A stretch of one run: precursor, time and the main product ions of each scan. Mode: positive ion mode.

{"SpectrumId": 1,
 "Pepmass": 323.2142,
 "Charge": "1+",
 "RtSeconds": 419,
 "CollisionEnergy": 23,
 "productMz": [132.0783, 138.1011, 162.1103, 163.1135, 320.1596, 321.1641],
 "i": [30, 37, 999, 86, 140, 41]}

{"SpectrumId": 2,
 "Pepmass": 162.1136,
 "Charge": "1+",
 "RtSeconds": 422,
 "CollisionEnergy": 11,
 "productMz": [102.0902, 103.0376, 103.0757, 103.0927, 162.1118],
 "i": [67, 300, 11, 12, 999]}

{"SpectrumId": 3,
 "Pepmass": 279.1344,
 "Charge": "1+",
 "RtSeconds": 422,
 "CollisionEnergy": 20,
 "productMz": [100.0745, 113.1087, 115.0842, 118.0869, 119.0599, 121.0301, 135.0088, 136.0482, 139.1193, 141.1006, 143.0563, 143.1152, 153.0470, 158.0590, 160.1297, 164.9286, 176.0714, 186.9088, 202.0875, 229.0993, 230.1367, 238.1087, 247.1086, 258.1273, 261.1224, 266.1139, 274.2707, 279.1336],
 "i": [121, 33, 31, 34, 31, 90, 139, 50, 42, 33, 44, 41, 48, 37, 42, 153, 33, 171, 167, 36, 74, 41, 47, 30, 53, 41, 43, 999]}

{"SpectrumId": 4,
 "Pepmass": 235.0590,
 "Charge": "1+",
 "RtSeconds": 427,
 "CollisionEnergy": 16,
 "productMz": [114.0530, 124.0757, 142.0844, 229.1527, 230.1555, 235.0596],
 "i": [52, 55, 420, 999, 127, 39]}

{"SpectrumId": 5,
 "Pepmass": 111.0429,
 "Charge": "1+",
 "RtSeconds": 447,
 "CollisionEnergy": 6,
 "productMz": [107.0585, 109.0743, 111.0429],
 "i": [34, 699, 999]}

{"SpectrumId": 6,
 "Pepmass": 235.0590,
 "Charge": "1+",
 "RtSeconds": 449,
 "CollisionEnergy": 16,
 "productMz": [100.0744, 112.0981, 128.0928, 131.1167, 132.1195, 143.1160, 152.0361, 164.0352, 192.0542, 221.0931],
 "i": [31, 168, 87, 999, 57, 77, 256, 42, 61, 48]}

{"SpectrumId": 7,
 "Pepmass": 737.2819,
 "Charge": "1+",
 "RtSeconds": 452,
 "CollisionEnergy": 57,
 "productMz": [239.1040, 261.0858, 261.1454, 262.0880, 263.0833],
 "i": [201, 999, 31, 77, 41]}

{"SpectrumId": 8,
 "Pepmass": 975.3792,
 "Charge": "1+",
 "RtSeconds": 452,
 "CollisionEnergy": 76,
 "productMz": [239.1041, 261.0858, 262.0882, 263.0824],
 "i": [189, 999, 77, 34]}

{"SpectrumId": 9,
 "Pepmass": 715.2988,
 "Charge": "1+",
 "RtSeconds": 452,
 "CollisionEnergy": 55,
 "productMz": [131.1158, 239.1042, 240.1061, 241.1002],
 "i": [31, 999, 80, 40]}

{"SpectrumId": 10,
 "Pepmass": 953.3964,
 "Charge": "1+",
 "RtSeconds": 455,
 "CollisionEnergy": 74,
 "productMz": [239.1040, 240.1063],
 "i": [999, 70]}

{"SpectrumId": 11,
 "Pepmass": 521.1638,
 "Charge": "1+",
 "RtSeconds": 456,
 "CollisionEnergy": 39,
 "productMz": [112.0974, 127.0863, 130.0844, 131.1155, 135.0084, 141.1002, 143.0783, 169.0951, 202.0871, 216.1222, 238.1073, 239.1032, 247.0891, 247.1071, 261.0846, 266.1021, 277.0569, 278.0602, 283.0671, 284.0693, 285.0612],
 "i": [30, 45, 37, 35, 42, 44, 41, 48, 41, 48, 50, 163, 57, 31, 322, 90, 330, 33, 999, 102, 43]}

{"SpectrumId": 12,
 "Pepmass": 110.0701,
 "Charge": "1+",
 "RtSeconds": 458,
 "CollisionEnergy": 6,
 "productMz": [109.0738, 110.0700, 110.1084, 110.1286],
 "i": [43, 999, 5, 6]}

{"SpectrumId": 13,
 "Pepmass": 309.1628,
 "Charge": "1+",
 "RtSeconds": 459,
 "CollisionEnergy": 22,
 "productMz": [157.1321, 261.0854, 262.0877, 263.0834],
 "i": [80, 999, 109, 43]}

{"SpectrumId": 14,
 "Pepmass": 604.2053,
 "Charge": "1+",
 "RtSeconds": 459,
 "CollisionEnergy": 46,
 "productMz": [113.9988, 115.0855, 131.1160, 143.0803, 155.0797, 174.0895, 195.0618, 239.1035, 240.1068, 241.1001, 261.0851, 266.1014],
 "i": [40, 52, 108, 45, 36, 32, 60, 999, 100, 54, 40, 55]}

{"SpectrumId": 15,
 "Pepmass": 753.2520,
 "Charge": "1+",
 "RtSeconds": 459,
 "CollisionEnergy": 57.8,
 "productMz": [261.0858, 262.0888, 263.0833, 283.0669],
 "i": [999, 85, 35, 35]}

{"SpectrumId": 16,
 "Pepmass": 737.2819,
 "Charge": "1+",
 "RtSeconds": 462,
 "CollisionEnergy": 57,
 "productMz": [239.1046, 261.0859, 262.0884, 263.0829],
 "i": [143, 999, 82, 38]}

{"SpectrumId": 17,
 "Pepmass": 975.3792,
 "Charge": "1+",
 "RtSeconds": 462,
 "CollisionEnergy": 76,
 "productMz": [239.1030, 261.0861, 262.0872, 263.0848],
 "i": [190, 999, 106, 41]}

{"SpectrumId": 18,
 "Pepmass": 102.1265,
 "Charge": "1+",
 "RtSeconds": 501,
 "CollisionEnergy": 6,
 "productMz": [100.0214, 100.0389, 100.0741, 100.1122, 102.1265],
 "i": [15, 14, 54, 12, 999]}

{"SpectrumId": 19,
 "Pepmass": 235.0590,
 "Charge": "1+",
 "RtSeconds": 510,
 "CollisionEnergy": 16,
 "productMz": [100.0742, 102.0524, 102.0899, 108.0458, 110.0697, 113.1051, 121.0302, 124.0854, 126.0525, 127.0360, 131.1162, 136.0742, 142.0865, 142.1570, 143.0560, 152.0342, 156.0754, 166.0832, 170.0794, 177.0728, 188.0869, 192.0611, 196.0592, 216.0826, 229.0951, 232.0889, 232.1203, 235.0574],
 "i": [126, 212, 295, 152, 262, 102, 151, 107, 110, 127, 193, 111, 104, 266, 120, 122, 186, 125, 216, 120, 180, 130, 129, 202, 161, 110, 124, 999]}

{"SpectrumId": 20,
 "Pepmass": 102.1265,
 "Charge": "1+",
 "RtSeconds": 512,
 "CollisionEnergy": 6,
 "productMz": [100.0194, 100.0821, 100.1093, 102.1265],
 "i": [14, 57, 41, 999]}

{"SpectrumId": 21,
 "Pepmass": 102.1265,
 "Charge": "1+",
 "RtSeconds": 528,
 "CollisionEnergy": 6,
 "productMz": [100.0814, 100.1090, 102.1264],
 "i": [71, 13, 999]}

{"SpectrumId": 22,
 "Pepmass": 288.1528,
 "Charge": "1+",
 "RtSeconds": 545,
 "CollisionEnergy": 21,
 "productMz": [102.0536, 109.0755, 110.0689, 121.0305, 124.0835, 125.0693, 130.0480, 135.0087, 136.0868, 138.0988, 146.0809, 148.9615, 156.0737, 157.0939, 160.1298, 168.1091, 176.0725, 190.0947, 208.0579, 212.0916, 216.1211, 238.1074, 247.1079, 247.1259, 259.1075, 266.1030, 280.1187, 288.1528],
 "i": [110, 173, 87, 81, 123, 69, 194, 102, 74, 115, 77, 80, 83, 93, 88, 83, 198, 71, 95, 118, 68, 107, 133, 140, 81, 113, 135, 999]}

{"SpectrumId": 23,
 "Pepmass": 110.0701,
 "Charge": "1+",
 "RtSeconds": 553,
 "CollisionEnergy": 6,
 "productMz": [102.0529, 110.0700],
 "i": [7, 999]}

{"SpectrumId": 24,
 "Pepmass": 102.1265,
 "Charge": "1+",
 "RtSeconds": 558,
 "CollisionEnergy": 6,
 "productMz": [100.0180, 100.0354, 100.0746, 100.0946, 102.1264],
 "i": [5, 12, 32, 9, 999]}

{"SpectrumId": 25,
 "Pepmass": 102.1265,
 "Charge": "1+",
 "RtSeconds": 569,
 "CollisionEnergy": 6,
 "productMz": [100.0756, 100.1105, 102.1264],
 "i": [23, 19, 999]}

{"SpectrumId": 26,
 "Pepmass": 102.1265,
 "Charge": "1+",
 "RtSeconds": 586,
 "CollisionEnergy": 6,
 "productMz": [100.0407, 100.0763, 100.0947, 100.1106, 102.1264],
 "i": [27, 50, 16, 11, 999]}

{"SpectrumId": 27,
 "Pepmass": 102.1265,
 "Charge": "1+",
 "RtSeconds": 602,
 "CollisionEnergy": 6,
 "productMz": [100.0181, 100.0390, 100.0781, 100.1087, 102.1264],
 "i": [29, 21, 23, 10, 999]}

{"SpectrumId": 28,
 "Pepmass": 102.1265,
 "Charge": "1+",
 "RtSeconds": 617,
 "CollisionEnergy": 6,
 "productMz": [100.0185, 100.0370, 100.0813, 102.1265],
 "i": [22, 24, 13, 999]}

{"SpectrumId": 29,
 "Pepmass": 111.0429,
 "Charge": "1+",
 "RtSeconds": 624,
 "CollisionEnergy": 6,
 "productMz": [100.0215, 101.1155, 102.0354, 102.1222, 103.9532, 104.0688, 104.9964, 105.0708, 105.9503, 106.0266, 108.0523, 109.0426, 109.0732, 109.1003, 111.0428],
 "i": [11, 13, 8, 9, 15, 6, 6, 14, 10, 6, 7, 6, 30, 9, 999]}

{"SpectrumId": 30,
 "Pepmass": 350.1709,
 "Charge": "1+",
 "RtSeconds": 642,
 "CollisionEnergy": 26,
 "productMz": [100.0742, 121.0295, 127.0839, 135.0083, 136.9290, 141.1008, 142.9477, 143.0795, 164.9280, 170.1252, 176.9610, 202.0879, 214.1539, 215.0024, 216.8950, 234.9062, 238.1081, 238.8775, 265.1186, 266.1044, 279.1342, 280.1215, 285.8942, 287.8934, 316.1677, 336.1554, 346.1764, 350.1716],
 "i": [166, 86, 81, 262, 999, 199, 128, 309, 224, 100, 82, 241, 91, 101, 89, 114, 141, 133, 345, 285, 490, 98, 193, 109, 187, 102, 83, 821]}

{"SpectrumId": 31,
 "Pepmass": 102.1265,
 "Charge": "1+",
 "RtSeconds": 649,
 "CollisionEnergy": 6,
 "productMz": [100.0821, 102.1264],
 "i": [33, 999]}

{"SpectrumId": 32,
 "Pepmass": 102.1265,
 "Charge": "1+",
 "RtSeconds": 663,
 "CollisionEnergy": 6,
 "productMz": [100.0182, 100.0370, 100.0785, 100.1101, 102.1264],
 "i": [8, 54, 45, 36, 999]}

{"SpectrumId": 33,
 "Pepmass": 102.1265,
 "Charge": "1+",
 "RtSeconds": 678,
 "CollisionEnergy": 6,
 "productMz": [100.0188, 100.0380, 100.0805, 100.1096, 102.1264],
 "i": [10, 13, 50, 22, 999]}

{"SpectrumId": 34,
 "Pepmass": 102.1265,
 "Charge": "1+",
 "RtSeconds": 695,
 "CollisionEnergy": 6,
 "productMz": [100.0188, 100.0373, 100.0801, 100.1107, 102.1263],
 "i": [27, 10, 59, 16, 999]}

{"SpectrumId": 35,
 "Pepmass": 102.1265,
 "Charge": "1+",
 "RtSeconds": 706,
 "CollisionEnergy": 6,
 "productMz": [100.0752, 100.1127, 102.1265],
 "i": [37, 29, 999]}

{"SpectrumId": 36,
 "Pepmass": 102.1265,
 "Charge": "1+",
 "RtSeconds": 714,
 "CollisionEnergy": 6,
 "productMz": [100.0811, 100.1100, 102.1264],
 "i": [69, 22, 999]}

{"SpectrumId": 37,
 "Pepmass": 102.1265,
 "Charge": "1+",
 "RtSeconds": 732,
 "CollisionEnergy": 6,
 "productMz": [100.0386, 100.0796, 100.1122, 102.1264],
 "i": [16, 64, 22, 999]}

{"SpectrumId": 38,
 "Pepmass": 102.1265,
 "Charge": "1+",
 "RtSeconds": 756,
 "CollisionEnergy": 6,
 "productMz": [100.0215, 100.0804, 100.1097, 102.1264],
 "i": [16, 49, 16, 999]}

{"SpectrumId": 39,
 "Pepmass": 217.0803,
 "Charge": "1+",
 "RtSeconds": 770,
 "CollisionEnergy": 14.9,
 "productMz": [100.0748, 102.0522, 103.0206, 113.0048, 114.0523, 115.0184, 116.9981, 119.0138, 123.0083, 126.0533, 129.0337, 130.0474, 131.0135, 135.0078, 136.9287, 141.0341, 149.0204, 154.0474, 159.0452, 160.0561, 160.1103, 170.0786, 171.0736, 174.0763, 176.0715, 176.1037, 208.0576, 212.0923],
 "i": [51, 99, 73, 51, 258, 68, 85, 44, 46, 236, 81, 141, 182, 51, 54, 86, 49, 100, 999, 239, 76, 57, 52, 49, 585, 46, 44, 250]}

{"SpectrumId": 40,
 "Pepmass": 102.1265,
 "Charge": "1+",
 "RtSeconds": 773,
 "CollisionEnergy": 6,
 "productMz": [100.0199, 100.0799, 100.1089, 102.1265],
 "i": [14, 60, 32, 999]}

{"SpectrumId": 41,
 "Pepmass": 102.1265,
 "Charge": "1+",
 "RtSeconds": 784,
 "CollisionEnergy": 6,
 "productMz": [100.0382, 100.0809, 100.1100, 102.1264],
 "i": [33, 54, 23, 999]}

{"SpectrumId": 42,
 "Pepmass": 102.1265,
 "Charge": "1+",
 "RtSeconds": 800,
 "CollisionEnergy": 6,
 "productMz": [100.0187, 100.0459, 100.0767, 100.1088, 102.1263],
 "i": [14, 8, 56, 24, 999]}

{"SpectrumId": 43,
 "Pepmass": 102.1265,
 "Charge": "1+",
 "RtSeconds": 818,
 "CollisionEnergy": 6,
 "productMz": [100.0194, 100.0784, 100.1074, 102.1265],
 "i": [10, 50, 16, 999]}

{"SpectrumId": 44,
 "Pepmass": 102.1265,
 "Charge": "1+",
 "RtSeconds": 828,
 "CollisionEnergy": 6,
 "productMz": [100.0356, 100.0760, 100.1110, 102.1263],
 "i": [19, 57, 20, 999]}

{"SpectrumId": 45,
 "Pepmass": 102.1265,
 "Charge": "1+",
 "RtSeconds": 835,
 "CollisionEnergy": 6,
 "productMz": [100.0181, 100.0426, 100.0812, 100.1100, 102.1264],
 "i": [9, 34, 86, 16, 999]}

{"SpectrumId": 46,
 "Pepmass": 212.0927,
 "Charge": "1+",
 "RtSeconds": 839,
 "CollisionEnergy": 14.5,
 "productMz": [103.0187, 114.0524, 115.0191, 116.9978, 119.0290, 121.0285, 129.0346, 131.0154, 134.0248, 135.0091, 135.0227, 141.0343, 147.0444, 149.0255, 158.0594, 159.0456, 160.0046, 160.0574, 172.0947, 176.0724, 177.0707, 184.0578, 195.0528, 196.0738, 196.1040, 200.0487, 210.0729, 212.0916],
 "i": [130, 101, 74, 188, 51, 144, 120, 230, 127, 304, 136, 51, 145, 104, 134, 999, 54, 320, 89, 945, 178, 92, 59, 54, 60, 66, 87, 259]}

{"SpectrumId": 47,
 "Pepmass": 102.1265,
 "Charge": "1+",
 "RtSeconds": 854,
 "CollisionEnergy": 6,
 "productMz": [100.0189, 100.0759, 102.1263],
 "i": [24, 73, 999]}

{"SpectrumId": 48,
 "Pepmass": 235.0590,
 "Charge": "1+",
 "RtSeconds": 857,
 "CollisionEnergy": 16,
 "productMz": [102.0525, 102.0901, 107.0558, 116.9976, 118.0863, 124.0852, 126.0526, 128.0669, 130.0490, 132.0146, 132.0739, 132.9714, 133.0255, 135.0080, 147.1210, 158.9496, 160.0482, 166.0470, 169.0947, 174.0519, 177.0515, 178.0224, 178.9969, 188.0669, 192.0654, 202.0835, 223.0993, 235.0574],
 "i": [275, 187, 232, 259, 153, 222, 167, 151, 116, 187, 119, 109, 149, 174, 125, 97, 125, 99, 108, 156, 107, 118, 114, 135, 194, 133, 102, 999]}

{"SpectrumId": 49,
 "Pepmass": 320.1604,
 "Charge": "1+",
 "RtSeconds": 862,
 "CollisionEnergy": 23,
 "productMz": [100.0741, 102.0540, 114.0533, 114.0906, 115.0553, 118.0838, 125.0936, 126.0989, 127.0361, 127.0850, 130.0488, 135.0093, 136.0853, 136.9292, 138.1009, 144.0620, 148.0587, 149.0635, 161.0650, 162.0687, 179.0829, 202.0865, 238.1079, 247.0973, 266.1042, 275.0939, 279.1341, 320.1603],
 "i": [138, 105, 150, 63, 59, 61, 146, 74, 76, 75, 126, 124, 68, 132, 63, 61, 117, 64, 63, 76, 139, 116, 145, 73, 79, 148, 150, 999]}

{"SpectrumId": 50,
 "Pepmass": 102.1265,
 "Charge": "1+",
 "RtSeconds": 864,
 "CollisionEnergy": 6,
 "productMz": [100.0184, 100.0363, 100.0569, 100.0806, 100.1120, 102.1264],
 "i": [14, 38, 17, 63, 6, 999]}

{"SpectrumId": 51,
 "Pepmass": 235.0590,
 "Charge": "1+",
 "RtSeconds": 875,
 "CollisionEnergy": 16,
 "productMz": [102.0549, 102.0905, 103.0183, 107.0473, 108.0450, 109.0494, 110.0301, 115.0556, 123.0524, 124.0215, 124.0844, 128.0408, 130.0477, 130.0646, 133.0362, 138.1008, 138.9491, 155.0814, 168.0622, 170.0786, 192.0615, 195.0750, 202.0834, 204.1041, 217.0501, 221.2031, 228.0797, 235.0574],
 "i": [149, 293, 142, 268, 294, 217, 143, 161, 178, 145, 202, 179, 331, 162, 144, 248, 291, 201, 194, 171, 233, 183, 202, 312, 383, 211, 208, 999]}

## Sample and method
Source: Homo sapiens
Acquired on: Agilent 6550 QTOF
Run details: method: HILIC positive mode; clinical group: unexplained infertility; material: follicular fluid; fertility status: UI; sample source: Follicular fluid
Study: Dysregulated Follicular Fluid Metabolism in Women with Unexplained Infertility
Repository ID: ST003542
